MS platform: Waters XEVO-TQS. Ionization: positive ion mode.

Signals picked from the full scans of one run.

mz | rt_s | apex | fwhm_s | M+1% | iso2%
119.446 | 147 | 2.2e6 | 8 | - | -
177.946 | 147 | 1.9e6 | 18 | - | -
301.028 | 147 | 1.7e6 | 8 | - | -
184.091 | 147 | 1.6e6 | 16 | - | -
316.197 | 147 | 1.6e6 | 8 | - | -
133.847 | 147 | 1.4e6 | 8 | - | -
175.322 | 148 | 3.4e6 | 36 | - | -
173.850 | 148 | 3.0e6 | 18 | - | -
142.871 | 148 | 2.9e6 | 48 | - | -
120.662 | 148 | 2.5e6 | 18 | - | -
256.673 | 148 | 2.5e6 | 14 | - | -
142.999 | 148 | 2.2e6 | 20 | - | -
129.814 | 148 | 2.1e6 | 12 | - | -
132.439 | 148 | 2.1e6 | 6 | - | -
194.908 | 148 | 2.0e6 | 30 | - | -
118.998 | 148 | 1.8e6 | 16 | - | -
178.074 | 148 | 1.8e6 | 14 | - | -
175.514 | 149 | 2.9e6 | 31 | - | -
138.263 | 149 | 2.2e6 | 14 | - | -
260.577 | 149 | 2.0e6 | 6 | - | -
282.979 | 149 | 1.9e6 | 15 | - | -
178.138 | 149 | 1.9e6 | 8 | - | -
125.142 | 149 | 1.9e6 | 14 | - | -
203.228 | 150 | 2.4e6 | 26 | - | -
160.025 | 150 | 2.3e6 | 70 | - | -
184.219 | 150 | 2.2e6 | 10 | - | -
191.515 | 150 | 2.2e6 | 30 | - | -
121.174 | 150 | 2.1e6 | 18 | - | -
121.046 | 151 | 2.7e6 | 56 | - | -
138.967 | 151 | 2.5e6 | 10 | - | -
189.211 | 151 | 2.3e6 | 8 | - | -
139.991 | 151 | 1.9e6 | 9 | - | -
257.121 | 151 | 1.8e6 | 7 | - | -
217.821 | 151 | 1.7e6 | 8 | - | -
194.588 | 152 | 2.8e6 | 8 | - | -
173.914 | 152 | 2.7e6 | 13 | - | -
216.797 | 152 | 2.7e6 | 57 | - | -
159.833 | 152 | 2.6e6 | 31 | - | -
183.899 | 152 | 2.1e6 | 26 | - | -
173.658 | 152 | 2.1e6 | 12 | - | -
139.735 | 152 | 1.4e6 | 6 | - | -
256.929 | 153 | 2.2e6 | 17 | - | -
183.963 | 153 | 2.0e6 | 13 | - | -
125.014 | 153 | 2.0e6 | 9 | - | -
172.890 | 153 | 1.9e6 | 19 | - | -
203.932 | 153 | 1.8e6 | 5 | - | -
172.698 | 153 | 1.7e6 | 9 | - | -
217.757 | 153 | 1.5e6 | 9 | - | -
163.353 | 153 | 1.4e6 | 14 | - | -
175.578 | 154 | 2.9e6 | 58 | - | -
111.253 | 154 | 2.7e6 | 21 | - | -
162.137 | 154 | 2.0e6 | 18 | - | -
121.110 | 154 | 1.9e6 | 8 | - | -
256.289 | 154 | 1.8e6 | 13 | - | -
142.487 | 154 | 1.7e6 | 10 | - | -
300.644 | 154 | 1.6e6 | 8 | - | -
146.520 | 154 | 1.6e6 | 10 | - | -
121.494 | 154 | 1.5e6 | 17 | - | -
184.027 | 155 | 3.8e6 | 14 | - | -
111.061 | 155 | 2.6e6 | 28 | - | -
149.464 | 155 | 2.3e6 | 16 | - | -
194.908 | 155 | 2.2e6 | 14 | - | -
191.387 | 155 | 2.1e6 | 24 | - | -
143.191 | 155 | 2.1e6 | 20 | - | -
177.690 | 155 | 2.1e6 | 14 | - | -
173.530 | 155 | 2.0e6 | 10 | - | -
192.027 | 155 | 1.9e6 | 12 | - | -
173.338 | 155 | 1.8e6 | 8 | - | -
203.164 | 156 | 2.6e6 | 24 | - | -
202.396 | 156 | 2.6e6 | 21 | - | -
300.772 | 156 | 2.0e6 | 17 | - | -
110.613 | 156 | 2.0e6 | 14 | - | -
159.641 | 156 | 1.9e6 | 20 | - | -
283.107 | 156 | 1.8e6 | 10 | - | -
172.570 | 156 | 1.5e6 | 10 | - | -
299.684 | 156 | 1.3e6 | 8 | - | -
227.230 | 157 | 3.6e6 | 91 | - | -
122.006 | 157 | 3.3e6 | 26 | - | -
139.927 | 157 | 2.6e6 | 14 | - | -
110.997 | 157 | 2.5e6 | 64 | - | -
138.711 | 157 | 2.4e6 | 20 | - | -
177.370 | 157 | 2.0e6 | 21 | - | -
163.993 | 157 | 1.9e6 | 7 | - | -
177.498 | 157 | 1.8e6 | 7 | - | -
150.360 | 157 | 1.5e6 | 10 | - | -
344.360 | 157 | 1.3e6 | 14 | - | -
183.771 | 158 | 2.1e6 | 18 | - | -
159.513 | 158 | 2.0e6 | 6 | - | -
115.797 | 158 | 1.7e6 | 10 | - | -
138.519 | 158 | 1.7e6 | 16 | - | -
139.159 | 159 | 2.6e6 | 25 | - | -
143.063 | 159 | 2.2e6 | 29 | - | -
142.551 | 159 | 2.1e6 | 12 | - | -
159.385 | 159 | 1.8e6 | 53 | - | -
128.022 | 159 | 1.6e6 | 11 | - | -
142.807 | 160 | 3.0e6 | 12 | - | -
110.741 | 160 | 2.6e6 | 19 | - | -
217.181 | 160 | 2.6e6 | 19 | - | -
282.787 | 160 | 2.2e6 | 11 | - | -
177.818 | 160 | 1.9e6 | 17 | - | -
